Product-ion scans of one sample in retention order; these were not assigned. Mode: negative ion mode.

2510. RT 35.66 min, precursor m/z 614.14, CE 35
```text
363.32 | 30.9
420.99 | 28.5
477.76 | 12.0
503.11 | 28.7
518.01 | 14.9
523.83 | 6.0
568.02 | 100.0
570.08 | 23.8
586.66 | 20.2
595.96 | 40.9
597.56 | 8.0
605.29 | 8.9
```

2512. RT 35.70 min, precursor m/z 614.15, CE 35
```text
517.92 | 44.0
545.88 | 9.9
551.67 | 11.0
567.85 | 41.0
568.73 | 40.6
569.83 | 14.5
591.21 | 14.9
595.88 | 100.0
597.00 | 5.6
603.65 | 32.5
604.81 | 37.6
```

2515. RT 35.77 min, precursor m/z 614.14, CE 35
```text
328.94 | 7.7
465.86 | 12.8
484.55 | 14.1
501.92 | 78.0
533.64 | 9.0
534.26 | 36.1
539.55 | 26.6
552.35 | 7.3
553.01 | 34.7
567.93 | 51.7
569.95 | 28.9
571.71 | 4.1
592.25 | 10.4
595.92 | 100.0
613.85 | 6.8
```

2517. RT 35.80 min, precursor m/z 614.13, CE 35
```text
354.36 | 14.0
400.15 | 10.2
418.09 | 11.3
549.79 | 19.0
555.57 | 28.3
567.66 | 28.1
568.81 | 23.3
569.42 | 7.0
570.66 | 9.7
574.00 | 10.7
578.04 | 30.0
587.80 | 100.0
595.99 | 35.4
600.79 | 21.9
```

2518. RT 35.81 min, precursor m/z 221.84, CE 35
```text
82.98 | 3.5
119.07 | 7.3
176.03 | 9.8
176.89 | 3.9
178.03 | 11.7
183.64 | 2.1
203.20 | 16.5
203.92 | 100.0
205.04 | 6.7
206.63 | 4.3
221.75 | 3.1
```

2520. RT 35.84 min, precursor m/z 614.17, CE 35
```text
314.36 | 11.7
319.87 | 9.0
478.14 | 14.0
497.11 | 26.3
517.58 | 14.5
529.31 | 13.1
536.31 | 23.8
550.98 | 14.7
559.64 | 41.9
567.88 | 100.0
568.54 | 25.9
569.33 | 22.6
570.50 | 38.9
571.52 | 48.5
583.08 | 11.2
593.02 | 47.9
596.15 | 82.9
603.38 | 39.0
```

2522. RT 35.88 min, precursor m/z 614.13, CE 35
```text
482.93 | 16.6
524.17 | 15.1
525.70 | 50.7
545.73 | 100.0
552.93 | 27.2
557.01 | 55.1
566.14 | 75.3
568.08 | 82.5
569.95 | 23.5
570.95 | 28.4
572.53 | 35.9
577.03 | 62.8
585.80 | 66.6
591.70 | 41.9
595.45 | 47.0
596.88 | 52.2
599.65 | 44.2
614.08 | 38.8
```

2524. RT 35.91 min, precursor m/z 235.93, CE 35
```text
145.86 | 100.0
147.91 | 2.0
191.20 | 3.5
191.95 | 13.8
217.11 | 4.7
218.07 | 5.7
```

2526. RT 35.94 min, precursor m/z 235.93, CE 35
```text
145.91 | 100.0
191.48 | 11.9
192.09 | 8.9
217.12 | 2.6
218.04 | 2.6
220.99 | 2.3
```

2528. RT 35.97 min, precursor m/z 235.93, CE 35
```text
145.83 | 100.0
191.26 | 5.7
191.89 | 12.9
217.12 | 4.3
218.09 | 4.1
```

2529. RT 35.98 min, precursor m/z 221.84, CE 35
```text
150.90 | 7.3
175.92 | 3.4
177.34 | 7.0
178.08 | 7.6
185.76 | 2.7
203.13 | 36.7
203.86 | 100.0
204.54 | 4.7
222.04 | 16.5
```

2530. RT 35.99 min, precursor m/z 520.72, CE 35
```text
267.18 | 12.4
268.86 | 16.3
414.57 | 48.6
430.89 | 9.9
457.15 | 5.6
475.61 | 56.6
480.95 | 65.7
484.14 | 16.5
492.45 | 30.9
497.94 | 14.6
499.70 | 15.1
501.40 | 23.2
502.15 | 56.2
502.86 | 70.5
511.40 | 100.0
```

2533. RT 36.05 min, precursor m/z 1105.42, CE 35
```text
1046.52 | 12.2
1078.81 | 47.0
1086.17 | 100.0
1087.09 | 9.6
1098.44 | 88.7
```

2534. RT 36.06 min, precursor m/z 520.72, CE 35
```text
203.76 | 11.6
344.07 | 8.7
361.24 | 9.3
390.26 | 67.2
431.15 | 28.9
432.62 | 37.4
474.04 | 13.0
474.81 | 5.5
476.12 | 22.9
489.39 | 100.0
493.89 | 14.7
502.23 | 22.3
502.92 | 78.1
512.86 | 23.5
```

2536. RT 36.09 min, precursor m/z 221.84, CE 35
```text
108.05 | 5.4
175.77 | 15.1
176.94 | 5.9
177.98 | 11.4
183.95 | 6.3
185.84 | 8.3
194.09 | 3.4
203.90 | 100.0
204.96 | 2.2
221.82 | 9.5
```

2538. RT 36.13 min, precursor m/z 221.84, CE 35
```text
150.13 | 10.0
176.06 | 4.9
176.85 | 3.8
178.03 | 60.0
179.18 | 5.5
187.10 | 2.0
203.12 | 20.1
203.89 | 100.0
204.94 | 4.2
222.03 | 8.6
```

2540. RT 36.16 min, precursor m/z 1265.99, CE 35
```text
1005.98 | 25.6
1105.99 | 100.0
```

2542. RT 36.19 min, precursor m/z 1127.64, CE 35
```text
1095.72 | 27.8
1127.40 | 100.0
```

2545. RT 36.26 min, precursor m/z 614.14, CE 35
```text
467.18 | 40.9
480.46 | 24.7
495.87 | 15.4
512.78 | 50.4
517.87 | 56.9
529.05 | 24.0
548.09 | 40.7
567.91 | 100.0
578.04 | 14.8
586.63 | 29.8
591.16 | 5.6
596.09 | 37.0
```

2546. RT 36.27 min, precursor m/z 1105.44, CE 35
```text
894.39 | 51.4
1055.20 | 24.7
1082.28 | 16.7
1086.38 | 53.0
1088.75 | 16.7
1105.09 | 100.0
```

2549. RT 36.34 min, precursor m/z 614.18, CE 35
```text
526.61 | 44.6
545.16 | 65.3
549.99 | 40.6
569.93 | 12.9
570.79 | 16.2
573.11 | 59.9
577.93 | 23.9
582.06 | 39.4
591.78 | 61.6
595.55 | 40.9
597.10 | 100.0
605.10 | 41.0
```

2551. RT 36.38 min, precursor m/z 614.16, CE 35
```text
522.28 | 30.1
534.79 | 41.4
546.73 | 36.6
560.90 | 100.0
567.76 | 60.0
568.69 | 12.5
570.53 | 59.8
588.40 | 54.8
595.91 | 67.2
597.06 | 71.0
605.44 | 68.9
```

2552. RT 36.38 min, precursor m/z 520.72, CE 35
```text
217.88 | 48.1
236.00 | 9.2
352.27 | 5.9
372.03 | 16.1
383.27 | 17.8
424.06 | 26.0
449.18 | 5.9
458.83 | 9.6
474.87 | 47.9
476.36 | 16.1
492.71 | 18.2
502.60 | 55.5
503.39 | 12.9
512.05 | 100.0
512.66 | 19.0
```

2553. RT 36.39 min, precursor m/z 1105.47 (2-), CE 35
```text
760.23 | 6.7
892.46 | 5.3
1085.89 | 33.6
1092.94 | 100.0
1123.85 | 5.0
```

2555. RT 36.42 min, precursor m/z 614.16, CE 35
```text
225.21 | 43.3
466.50 | 15.7
542.53 | 100.0
545.88 | 46.5
552.90 | 22.5
555.96 | 10.9
560.75 | 51.9
566.57 | 75.8
568.01 | 28.0
569.57 | 20.8
572.69 | 26.8
579.10 | 46.3
581.77 | 22.3
586.92 | 31.5
596.18 | 34.1
596.91 | 78.8
599.04 | 44.0
```

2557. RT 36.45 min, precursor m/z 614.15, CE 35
```text
505.70 | 21.5
517.97 | 60.0
545.55 | 24.1
567.67 | 61.0
568.38 | 46.0
569.65 | 99.0
591.90 | 20.9
595.90 | 42.6
596.63 | 100.0
605.46 | 23.2
```

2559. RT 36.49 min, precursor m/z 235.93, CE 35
```text
145.90 | 100.0
147.96 | 6.1
191.25 | 6.7
191.91 | 16.1
217.11 | 4.7
218.09 | 3.2
221.13 | 3.0
```

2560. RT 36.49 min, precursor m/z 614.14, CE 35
```text
452.46 | 28.9
478.07 | 49.5
515.49 | 100.0
527.01 | 67.2
542.52 | 84.9
545.91 | 22.0
551.69 | 19.6
567.71 | 56.6
568.49 | 29.3
577.93 | 29.0
588.06 | 52.0
593.25 | 73.8
595.76 | 97.7
596.72 | 63.2
604.91 | 52.1
```

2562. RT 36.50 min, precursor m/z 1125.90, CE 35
```text
1084.12 | 100.0
1108.78 | 43.0
1126.07 | 42.6
```

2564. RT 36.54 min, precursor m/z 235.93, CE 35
```text
145.91 | 100.0
191.71 | 17.1
217.18 | 6.4
218.20 | 9.7
```

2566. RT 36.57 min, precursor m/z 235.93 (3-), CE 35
```text
145.89 | 100.0
191.87 | 21.4
200.28 | 2.4
217.10 | 7.3
218.10 | 10.0
```

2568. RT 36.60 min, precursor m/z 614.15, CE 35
```text
525.90 | 31.2
545.63 | 20.9
553.81 | 21.8
568.23 | 29.2
569.06 | 17.1
570.38 | 35.8
571.01 | 7.2
578.13 | 13.2
583.84 | 21.2
588.04 | 51.8
603.33 | 25.8
604.68 | 100.0
605.83 | 31.9
```

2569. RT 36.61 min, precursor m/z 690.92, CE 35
```text
544.60 | 18.8
607.15 | 26.8
622.65 | 42.9
629.62 | 19.2
644.89 | 12.5
646.93 | 8.2
647.86 | 27.7
650.56 | 71.0
665.97 | 9.1
668.16 | 12.3
670.58 | 19.9
672.63 | 93.7
673.28 | 37.2
690.75 | 100.0
```

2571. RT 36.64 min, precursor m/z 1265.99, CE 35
```text
1106.02 | 100.0
1266.36 | 11.7
```

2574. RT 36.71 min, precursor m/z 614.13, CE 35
```text
498.23 | 32.3
523.92 | 16.4
524.92 | 17.6
526.26 | 24.2
526.89 | 19.1
549.70 | 38.0
567.87 | 14.0
568.79 | 40.7
570.18 | 22.5
577.65 | 38.7
583.63 | 26.0
584.47 | 51.6
586.85 | 21.8
594.87 | 19.0
596.85 | 88.3
597.53 | 21.1
604.48 | 100.0
613.84 | 15.6
```

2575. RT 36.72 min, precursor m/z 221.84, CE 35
```text
175.96 | 31.1
177.90 | 18.7
179.10 | 2.5
203.88 | 100.0
206.07 | 4.5
221.98 | 19.6
```

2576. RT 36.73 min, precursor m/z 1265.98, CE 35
```text
1006.02 | 37.8
1106.05 | 100.0
1212.70 | 31.0
1248.24 | 82.8
```

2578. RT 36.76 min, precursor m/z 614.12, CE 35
```text
424.14 | 8.6
529.12 | 6.2
545.77 | 15.2
554.00 | 23.6
567.94 | 29.8
569.64 | 35.6
595.80 | 100.0
596.82 | 21.5
598.70 | 6.2
600.94 | 52.7
613.73 | 10.7
```

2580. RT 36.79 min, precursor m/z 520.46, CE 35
```text
264.47 | 11.6
387.53 | 50.1
408.05 | 6.0
449.07 | 14.3
452.10 | 13.1
463.10 | 46.9
473.75 | 21.6
474.96 | 82.8
485.25 | 63.0
487.39 | 32.1
492.91 | 9.3
499.88 | 9.0
501.98 | 20.0
502.95 | 100.0
513.44 | 11.6
518.07 | 16.4
```

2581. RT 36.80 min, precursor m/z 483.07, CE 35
```text
257.44 | 34.1
388.42 | 40.8
392.02 | 10.3
395.93 | 51.3
411.19 | 25.6
414.93 | 19.3
437.24 | 85.2
446.62 | 44.0
447.27 | 32.5
452.31 | 11.8
453.01 | 39.4
457.84 | 22.8
460.34 | 18.7
464.99 | 100.0
465.76 | 27.0
473.97 | 37.3
482.95 | 40.1
```

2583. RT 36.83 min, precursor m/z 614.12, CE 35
```text
528.56 | 11.1
531.84 | 19.5
533.54 | 24.8
545.74 | 47.7
556.97 | 9.1
558.86 | 29.9
566.86 | 20.1
567.94 | 21.0
568.84 | 100.0
569.99 | 100.0
570.88 | 49.2
578.17 | 24.4
586.78 | 9.7
595.29 | 64.1
596.15 | 29.2
599.00 | 23.7
605.05 | 32.8
605.87 | 29.2
```

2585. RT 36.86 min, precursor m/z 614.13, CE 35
```text
518.01 | 24.6
523.73 | 46.8
546.02 | 16.1
551.69 | 32.8
552.42 | 17.6
556.70 | 16.1
567.75 | 100.0
569.55 | 62.1
571.03 | 7.1
572.82 | 16.9
577.61 | 31.6
586.68 | 51.3
594.98 | 35.1
595.82 | 37.9
597.22 | 18.0
602.20 | 29.8
```

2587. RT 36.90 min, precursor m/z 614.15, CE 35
```text
373.00 | 42.9
485.87 | 7.7
513.17 | 59.3
517.93 | 39.7
531.32 | 18.0
546.29 | 39.7
548.61 | 22.2
558.11 | 9.2
567.71 | 52.6
568.45 | 18.9
569.91 | 100.0
590.70 | 8.7
594.89 | 33.2
595.74 | 37.9
613.97 | 38.7
```

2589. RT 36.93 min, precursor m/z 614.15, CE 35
```text
424.52 | 13.2
447.36 | 4.3
482.98 | 23.0
496.34 | 19.6
518.80 | 16.4
546.81 | 14.5
560.05 | 36.5
567.88 | 69.1
568.94 | 21.7
595.73 | 100.0
596.61 | 41.1
606.46 | 52.5
613.94 | 21.7
```

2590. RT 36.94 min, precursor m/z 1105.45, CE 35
```text
1042.51 | 27.1
1056.44 | 27.1
1058.66 | 41.3
1059.38 | 19.6
1069.19 | 100.0
1086.02 | 58.0
1087.86 | 88.4
```

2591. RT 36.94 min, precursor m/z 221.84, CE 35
```text
177.09 | 7.2
178.07 | 23.3
185.79 | 6.9
203.89 | 100.0
205.63 | 9.4
221.92 | 22.7
```

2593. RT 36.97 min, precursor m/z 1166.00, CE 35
```text
655.25 | 14.4
983.37 | 13.8
1003.13 | 13.8
1006.09 | 100.0
1104.19 | 14.9
1137.69 | 27.5
1144.30 | 12.7
1147.88 | 16.1
1152.20 | 9.7
1156.96 | 14.0
```

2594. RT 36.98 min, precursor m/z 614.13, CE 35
```text
281.28 | 44.2
414.15 | 10.0
421.91 | 5.3
509.22 | 46.4
517.65 | 11.7
529.88 | 13.3
566.04 | 19.1
567.88 | 57.9
568.52 | 2.1
595.66 | 100.0
596.28 | 13.1
596.98 | 12.0
603.61 | 12.9
605.05 | 11.1
```

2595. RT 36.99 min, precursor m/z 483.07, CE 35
```text
287.06 | 17.9
311.18 | 12.1
359.25 | 13.8
392.82 | 45.8
395.41 | 12.9
406.84 | 12.9
409.15 | 27.2
410.42 | 37.4
414.94 | 12.1
415.66 | 19.7
420.76 | 11.2
436.60 | 60.0
437.41 | 73.4
439.14 | 76.1
464.90 | 100.0
465.98 | 20.4
468.84 | 10.3
473.33 | 36.3
```

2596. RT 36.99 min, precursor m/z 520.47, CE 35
```text
389.69 | 8.8
424.69 | 7.6
433.15 | 9.8
435.09 | 31.5
446.40 | 9.1
474.15 | 43.5
475.25 | 19.8
482.30 | 14.4
484.43 | 24.6
488.82 | 14.1
491.88 | 9.4
492.98 | 23.2
497.05 | 98.0
501.74 | 59.5
503.06 | 100.0
505.81 | 14.7
511.43 | 62.6
```

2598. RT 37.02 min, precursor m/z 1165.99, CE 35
```text
518.04 | 2.3
648.13 | 8.6
906.22 | 6.4
1006.09 | 100.0
1119.87 | 6.1
1145.91 | 2.2
```

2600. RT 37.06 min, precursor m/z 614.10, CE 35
```text
330.42 | 18.8
331.12 | 21.7
440.22 | 55.6
470.79 | 13.7
523.72 | 9.4
529.06 | 17.3
559.89 | 40.1
567.92 | 52.6
571.02 | 57.4
578.90 | 16.6
590.52 | 100.0
591.50 | 35.1
593.89 | 17.3
596.35 | 78.3
597.00 | 13.8
614.27 | 15.9
```

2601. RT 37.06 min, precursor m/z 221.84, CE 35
```text
145.90 | 7.0
177.99 | 23.8
186.04 | 3.2
193.12 | 8.7
203.17 | 8.4
203.86 | 100.0
221.66 | 8.6
```

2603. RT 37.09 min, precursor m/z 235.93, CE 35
```text
145.87 | 100.0
191.23 | 4.2
191.93 | 19.5
207.04 | 2.3
217.18 | 15.1
218.15 | 4.3
220.96 | 2.9
```

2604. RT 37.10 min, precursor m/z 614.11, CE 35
```text
411.90 | 16.5
495.88 | 67.6
549.90 | 26.3
555.58 | 30.4
568.42 | 11.4
575.87 | 21.4
578.36 | 15.0
592.49 | 14.5
594.27 | 32.8
596.71 | 29.2
613.78 | 100.0
```

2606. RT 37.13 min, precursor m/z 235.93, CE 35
```text
145.89 | 100.0
147.87 | 3.8
191.81 | 17.1
207.10 | 3.9
217.03 | 6.3
218.04 | 7.6
```

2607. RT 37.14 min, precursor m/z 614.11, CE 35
```text
350.07 | 33.9
418.76 | 58.7
522.05 | 10.5
524.02 | 15.7
551.05 | 26.0
561.27 | 53.2
567.50 | 64.6
568.11 | 27.0
568.82 | 13.4
570.02 | 79.7
596.02 | 100.0
596.65 | 34.0
597.62 | 14.9
605.20 | 43.5
613.83 | 16.8
```

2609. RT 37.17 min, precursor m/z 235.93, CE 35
```text
101.83 | 2.3
145.90 | 100.0
147.97 | 2.9
191.67 | 34.2
217.14 | 8.2
218.13 | 16.7
```

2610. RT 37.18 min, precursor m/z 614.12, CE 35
```text
500.02 | 21.9
508.60 | 26.9
521.98 | 14.1
546.12 | 57.1
546.97 | 23.8
549.82 | 100.0
567.45 | 18.7
569.06 | 11.1
570.13 | 12.5
575.80 | 16.5
590.23 | 68.9
590.96 | 4.7
596.06 | 66.9
```

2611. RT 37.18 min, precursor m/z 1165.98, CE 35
```text
906.11 | 83.3
1006.13 | 100.0
1091.92 | 35.2
```

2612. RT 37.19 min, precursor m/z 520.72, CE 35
```text
374.05 | 17.0
392.97 | 27.3
425.32 | 13.8
452.04 | 39.5
464.78 | 27.4
474.49 | 42.5
475.61 | 74.2
476.42 | 9.0
477.17 | 8.4
477.97 | 8.3
485.00 | 71.1
492.66 | 6.3
493.43 | 12.9
500.21 | 10.6
502.51 | 100.0
503.11 | 10.5
```

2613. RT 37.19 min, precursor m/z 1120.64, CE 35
```text
1039.70 | 100.0
```

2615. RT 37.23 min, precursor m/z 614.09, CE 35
```text
457.55 | 19.5
529.97 | 16.2
541.82 | 3.9
567.88 | 65.3
570.97 | 18.5
595.68 | 100.0
596.54 | 21.0
601.39 | 13.2
603.45 | 5.6
605.17 | 10.2
613.96 | 9.5
```

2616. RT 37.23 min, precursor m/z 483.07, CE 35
```text
227.16 | 19.0
311.25 | 72.9
386.18 | 39.0
393.37 | 18.8
394.09 | 14.0
395.03 | 18.4
403.21 | 13.4
411.33 | 15.0
436.91 | 68.9
438.88 | 34.9
447.10 | 25.9
448.06 | 27.6
452.24 | 17.7
454.78 | 15.0
455.96 | 15.2
465.01 | 100.0
473.91 | 24.4
482.96 | 67.6
```

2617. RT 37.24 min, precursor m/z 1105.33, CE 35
```text
1066.29 | 13.3
1086.20 | 100.0
```

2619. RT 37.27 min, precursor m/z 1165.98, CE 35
```text
799.41 | 5.8
906.50 | 18.8
1006.15 | 100.0
1119.96 | 5.6
1147.79 | 14.7
1166.23 | 5.3
```

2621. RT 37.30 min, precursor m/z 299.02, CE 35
```text
207.07 | 2.0
253.02 | 100.0
256.97 | 2.2
281.28 | 7.8
282.98 | 4.5
```

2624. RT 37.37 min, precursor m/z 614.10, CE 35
```text
400.07 | 19.2
452.27 | 28.5
482.72 | 16.2
483.98 | 7.6
543.35 | 48.8
553.84 | 28.3
566.50 | 79.7
568.01 | 16.0
569.40 | 10.7
570.30 | 9.4
589.02 | 16.5
595.87 | 100.0
599.08 | 8.5
614.48 | 32.8
```

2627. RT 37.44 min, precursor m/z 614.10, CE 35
```text
517.92 | 7.7
525.21 | 4.3
526.45 | 7.2
542.95 | 14.9
569.28 | 6.7
579.07 | 32.5
582.83 | 38.1
595.80 | 100.0
604.95 | 36.5
607.42 | 59.7
```

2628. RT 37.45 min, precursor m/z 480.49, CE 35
```text
211.22 | 12.0
385.10 | 11.4
395.11 | 44.8
395.88 | 23.5
411.05 | 14.7
414.96 | 30.2
433.77 | 77.6
435.03 | 64.5
435.88 | 38.4
436.81 | 18.6
443.96 | 30.3
445.25 | 12.5
460.14 | 20.1
461.66 | 15.5
462.76 | 100.0
463.67 | 33.2
466.53 | 35.2
470.81 | 55.0
```

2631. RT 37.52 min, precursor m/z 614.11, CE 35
```text
261.75 | 10.8
487.07 | 7.3
499.62 | 17.5
556.71 | 22.9
560.47 | 22.1
568.05 | 8.5
569.81 | 80.1
570.99 | 11.1
576.50 | 18.8
588.83 | 6.6
591.82 | 20.9
596.00 | 100.0
```

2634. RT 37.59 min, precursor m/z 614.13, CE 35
```text
318.87 | 29.5
332.24 | 16.6
402.35 | 13.7
443.74 | 9.1
459.96 | 14.2
517.80 | 39.2
526.01 | 17.6
541.66 | 15.6
545.83 | 39.7
552.07 | 46.8
568.36 | 33.0
570.83 | 35.0
575.22 | 37.0
590.88 | 26.6
592.31 | 100.0
596.96 | 7.9
598.81 | 28.3
614.16 | 19.7
```

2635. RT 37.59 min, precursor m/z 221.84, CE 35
```text
138.08 | 6.6
149.04 | 2.8
175.21 | 3.0
176.36 | 22.9
177.91 | 33.0
185.67 | 17.1
202.94 | 28.4
203.91 | 100.0
204.99 | 9.5
206.75 | 2.0
221.90 | 9.1
```

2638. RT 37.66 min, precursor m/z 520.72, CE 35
```text
391.34 | 26.0
430.21 | 24.8
474.26 | 24.4
474.93 | 7.0
477.09 | 23.9
502.92 | 100.0
506.90 | 45.3
520.93 | 4.5
```

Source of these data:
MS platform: LTQ-FT (Thermo Fisher Scientific)
Sample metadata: blank or medium control
Data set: LC-MS analysis of parsley
Accession: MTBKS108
